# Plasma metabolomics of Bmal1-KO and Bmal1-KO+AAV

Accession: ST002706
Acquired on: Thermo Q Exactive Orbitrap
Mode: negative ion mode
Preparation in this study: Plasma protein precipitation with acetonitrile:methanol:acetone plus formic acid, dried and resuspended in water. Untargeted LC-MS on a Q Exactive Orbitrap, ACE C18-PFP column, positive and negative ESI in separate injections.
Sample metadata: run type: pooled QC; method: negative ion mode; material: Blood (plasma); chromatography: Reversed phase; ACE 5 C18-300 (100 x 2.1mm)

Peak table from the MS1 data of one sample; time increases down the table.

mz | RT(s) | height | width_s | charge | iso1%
163.025 | 72 | 2.2e4 | 5 | - | -
128.959 | 72 | 4.6e4 | 62 | - | -
226.978 | 73 | 1.2e5 | 2 | - | -
384.935 | 73 | 8.9e4 | 2 | - | -
92.006 | 73 | 6.1e4 | 8 | - | -
520.909 | 73 | 4.4e4 | 2 | - | -
97.011 | 73 | 7.7e4 | 6 | - | -
90.992 | 73 | 4.0e4 | 71 | - | -
84.990 | 73 | 4.4e4 | 52 | - | -
90.027 | 74 | 5.3e4 | 29 | - | -
131.035 | 74 | 3.2e4 | 71 | - | -
250.964 | 74 | 1.9e4 | 5 | - | -
118.993 | 74 | 2.3e4 | 70 | - | -
103.003 | 74 | 3.2e4 | 5 | - | -
196.010 | 74 | 3.1e4 | 3 | - | -
144.943 | 75 | 2.3e4 | 61 | - | -
172.941 | 75 | 2.4e4 | 7 | - | -
101.980 | 75 | 2.2e4 | 9 | - | -
158.046 | 76 | 6.1e4 | 3 | 1 | 6
196.072 | 76 | 4.7e4 | 3 | - | -
193.926 | 76 | 2.0e4 | 60 | - | -
140.986 | 76 | 6.1e4 | 65 | - | -
224.999 | 77 | 1.1e5 | 5 | 1 | 7
102.948 | 77 | 4.3e4 | 61 | - | -
148.980 | 77 | 2.0e4 | 5 | - | -
146.983 | 77 | 6.6e4 | 6 | - | -
90.027 | 77 | 5.6e4 | 1 | - | -
117.019 | 77 | 4.5e4 | 71 | - | -
218.982 | 78 | 3.8e4 | 5 | - | -
201.038 | 78 | 5.4e4 | 4 | - | -
160.025 | 78 | 2.0e4 | 5 | - | -
174.002 | 78 | 7.3e4 | 5 | - | -
92.006 | 78 | 5.0e4 | 3 | - | -
118.998 | 79 | 3.2e4 | 16 | - | -
105.019 | 79 | 4.6e4 | 3 | - | -
133.014 | 79 | 3.6e4 | 4 | - | -
119.035 | 80 | 3.8e4 | 3 | - | -
149.009 | 80 | 2.8e4 | 4 | - | -
179.981 | 80 | 1.9e4 | 44 | - | -
231.931 | 81 | 8.5e4 | 66 | - | -
224.065 | 81 | 6.7e4 | 3 | - | -
157.062 | 81 | 4.3e4 | 3 | - | -
131.082 | 81 | 3.0e4 | 3 | - | -
92.006 | 82 | 5.3e4 | 3 | - | -
100.004 | 82 | 7.7e4 | 72 | - | -
316.947 | 83 | 5.2e4 | 51 | - | -
258.916 | 83 | 3.9e4 | 60 | - | -
160.976 | 84 | 5.5e4 | 61 | - | -
178.949 | 84 | 3.1e4 | 61 | - | -
90.027 | 86 | 4.6e4 | 4 | - | -
92.006 | 86 | 5.8e4 | 4 | - | -
312.942 | 86 | 2.1e4 | 68 | - | -
137.024 | 87 | 3.5e4 | 72 | - | -
146.046 | 88 | 6.7e4 | 4 | - | -
92.006 | 88 | 4.9e4 | 4 | - | -
146.923 | 88 | 2.7e4 | 62 | - | -
326.903 | 88 | 2.0e4 | 23 | - | -
89.991 | 89 | 7.6e4 | 11 | - | -
117.056 | 89 | 5.1e4 | 72 | - | -
345.989 | 90 | 3.3e4 | 3 | - | -
232.005 | 90 | 2.4e4 | 3 | - | -
258.041 | 90 | 1.9e4 | 3 | - | -
220.939 | 90 | 9.0e4 | 39 | 1 | 8
293.974 | 90 | 5.3e4 | 3 | - | -
352.005 | 90 | 4.3e4 | 3 | 1 | 15
419.993 | 90 | 1.9e4 | 4 | - | -
319.076 | 90 | 1.6e5 | 2 | 1 | 12
233.021 | 90 | 1.5e5 | 3 | 1 | 6
206.002 | 90 | 1.4e5 | 3 | 1 | 7
260.057 | 90 | 1.1e5 | 3 | 1 | 12
278.001 | 90 | 9.2e4 | 3 | 1 | 10
516.108 | 90 | 3.8e4 | 2 | 1 | 27
262.024 | 90 | 3.6e4 | 3 | - | -
619.154 | 90 | 3.4e4 | 1 | 1 | 30
413.063 | 90 | 3.0e4 | 2 | - | -
201.038 | 90 | 2.4e4 | 4 | - | -
246.041 | 90 | 2.3e4 | 2 | - | -
387.064 | 90 | 1.9e4 | 2 | - | -
72.992 | 92 | 4.7e4 | 30 | - | -
92.006 | 92 | 5.3e4 | 3 | - | -
90.027 | 92 | 4.5e4 | 5 | - | -
127.015 | 95 | 2.4e4 | 67 | - | -
93.007 | 95 | 2.8e4 | 39 | - | -
90.027 | 96 | 4.6e4 | 3 | - | -
129.976 | 98 | 6.8e4 | 42 | - | -
92.006 | 98 | 5.5e4 | 6 | - | -
90.027 | 98 | 4.3e4 | 3 | - | -
147.030 | 99 | 5.8e4 | 5 | 1 | 5
131.071 | 99 | 2.3e4 | 68 | - | -
175.959 | 100 | 4.2e4 | 61 | - | -
159.979 | 102 | 5.0e4 | 60 | - | -
187.022 | 102 | 2.8e4 | 3 | - | -
83.036 | 102 | 2.3e4 | 29 | - | -
119.035 | 102 | 1.5e5 | 3 | 1 | 5
146.961 | 103 | 7.5e4 | 62 | - | -
130.983 | 103 | 5.4e4 | 61 | - | -
168.999 | 103 | 2.1e4 | 3 | - | -
217.012 | 104 | 2.1e4 | 3 | - | -
317.073 | 104 | 9.5e4 | 3 | 1 | 14
307.045 | 104 | 1.9e4 | 3 | - | -
227.042 | 104 | 5.6e4 | 3 | 1 | 11
167.039 | 104 | 2.2e4 | 3 | - | -
424.920 | 105 | 2.0e4 | 44 | - | -
90.027 | 105 | 4.9e4 | 5 | - | -
150.983 | 106 | 1.3e5 | 70 | - | -
226.966 | 106 | 5.6e4 | 61 | - | -
164.957 | 106 | 4.3e4 | 60 | - | -
142.996 | 106 | 3.6e4 | 44 | - | -
242.943 | 106 | 1.3e5 | 60 | - | -
83.036 | 106 | 2.2e4 | 13 | - | -
92.006 | 106 | 5.8e4 | 5 | - | -
93.007 | 106 | 2.8e4 | 12 | - | -
100.985 | 107 | 4.7e4 | 60 | - | -
378.918 | 108 | 1.8e4 | 27 | - | -
240.911 | 108 | 2.3e4 | 29 | - | -
310.931 | 108 | 3.7e4 | 53 | - | -
294.068 | 108 | 3.1e4 | 3 | - | -
258.091 | 109 | 3.6e4 | 4 | - | -
116.035 | 109 | 2.6e4 | 29 | - | -
127.040 | 109 | 2.1e4 | 71 | - | -
85.029 | 109 | 2.1e4 | 6 | - | -
92.006 | 110 | 5.0e4 | 1 | - | -
115.003 | 111 | 3.8e4 | 4 | - | -
85.028 | 111 | 2.1e4 | 1 | - | -
92.974 | 111 | 2.5e4 | 4 | - | -
85.028 | 114 | 2.2e4 | 3 | - | -
92.006 | 114 | 5.2e4 | 5 | - | -
156.975 | 115 | 4.1e4 | 69 | - | -
146.966 | 116 | 4.5e4 | 40 | - | -
159.030 | 116 | 1.9e4 | 44 | - | -
119.947 | 116 | 4.1e4 | 28 | - | -
196.022 | 117 | 8.1e4 | 3 | - | -
357.924 | 117 | 3.4e4 | 18 | - | -
161.962 | 117 | 4.0e4 | 19 | - | -
199.941 | 118 | 2.1e4 | 14 | - | -
162.839 | 118 | 5.5e4 | 1 | - | -
170.833 | 118 | 1.9e4 | 1 | - | -
370.958 | 118 | 2.3e4 | 14 | - | -
270.960 | 118 | 4.7e4 | 3 | - | -
287.941 | 118 | 2.0e4 | 11 | - | -
364.941 | 118 | 1.9e4 | 4 | - | -
348.976 | 119 | 8.1e4 | 5 | - | -
90.027 | 119 | 4.8e4 | 13 | - | -
245.946 | 119 | 4.3e4 | 16 | - | -
250.974 | 119 | 3.7e4 | 2 | - | -
303.033 | 119 | 3.3e4 | 1 | - | -
290.939 | 119 | 3.1e4 | 16 | - | -
260.983 | 119 | 2.8e4 | 1 | - | -
470.973 | 119 | 2.2e4 | 1 | - | -
248.978 | 119 | 1.2e5 | 2 | - | -
448.992 | 119 | 1.0e5 | 2 | - | -
92.006 | 119 | 8.0e4 | 4 | - | -
93.007 | 119 | 3.3e4 | 6 | - | -
230.982 | 119 | 3.1e4 | 1 | - | -
294.993 | 119 | 6.0e4 | 1 | - | -
342.959 | 119 | 5.4e4 | 2 | - | -
169.011 | 119 | 5.2e4 | 2 | - | -
312.926 | 119 | 4.9e4 | 2 | - | -
428.986 | 119 | 4.7e4 | 2 | - | -
144.959 | 119 | 4.4e4 | 2 | - | -
170.961 | 119 | 3.9e4 | 1 | - | -
663.002 | 119 | 3.4e4 | 1 | - | -
216.020 | 119 | 2.8e4 | 1 | - | -
232.987 | 119 | 1.6e5 | 2 | - | -
217.016 | 119 | 1.4e5 | 2 | - | -
252.946 | 119 | 8.8e4 | 1 | - | -
276.928 | 119 | 7.9e4 | 1 | - | -
285.942 | 119 | 5.5e4 | 2 | - | -
302.996 | 120 | 1.2e5 | 2 | - | -
310.968 | 120 | 9.2e4 | 2 | - | -
833.046 | 120 | 1.2e5 | 3 | - | -
428.014 | 120 | 1.1e5 | 2 | - | -
458.947 | 120 | 9.4e4 | 1 | - | -
408.008 | 120 | 1.0e5 | 2 | - | -
855.030 | 120 | 6.0e4 | 1 | - | -
628.992 | 121 | 1.7e5 | 4 | - | -
855.028 | 124 | 5.6e4 | 2 | - | -
310.968 | 124 | 1.5e5 | 3 | - | -
833.048 | 124 | 1.6e5 | 2 | - | -
217.016 | 125 | 1.4e5 | 5 | - | -
285.942 | 125 | 8.5e4 | 2 | - | -
219.011 | 125 | 1.0e5 | 2 | - | -
458.947 | 125 | 8.0e4 | 3 | - | -
642.020 | 125 | 2.9e4 | 1 | - | -
302.996 | 126 | 1.4e5 | 6 | - | -
154.984 | 126 | 3.0e4 | 4 | - | -
92.007 | 126 | 8.6e4 | 24 | - | -
281.992 | 126 | 7.2e4 | 8 | - | -
169.011 | 126 | 5.3e4 | 5 | - | -
276.928 | 126 | 7.4e4 | 6 | - | -
232.987 | 126 | 1.8e5 | 6 | - | -
428.014 | 126 | 9.9e4 | 3 | - | -
442.978 | 126 | 9.2e4 | 3 | - | -
428.987 | 126 | 7.4e4 | 4 | - | -
89.991 | 126 | 7.0e4 | 4 | - | -
280.977 | 126 | 3.6e4 | 9 | - | -
90.027 | 126 | 5.2e4 | 12 | - | -
663.001 | 126 | 3.9e4 | 1 | - | -
289.936 | 127 | 1.6e5 | 6 | - | -
191.249 | 127 | 6.9e4 | 1 | - | -
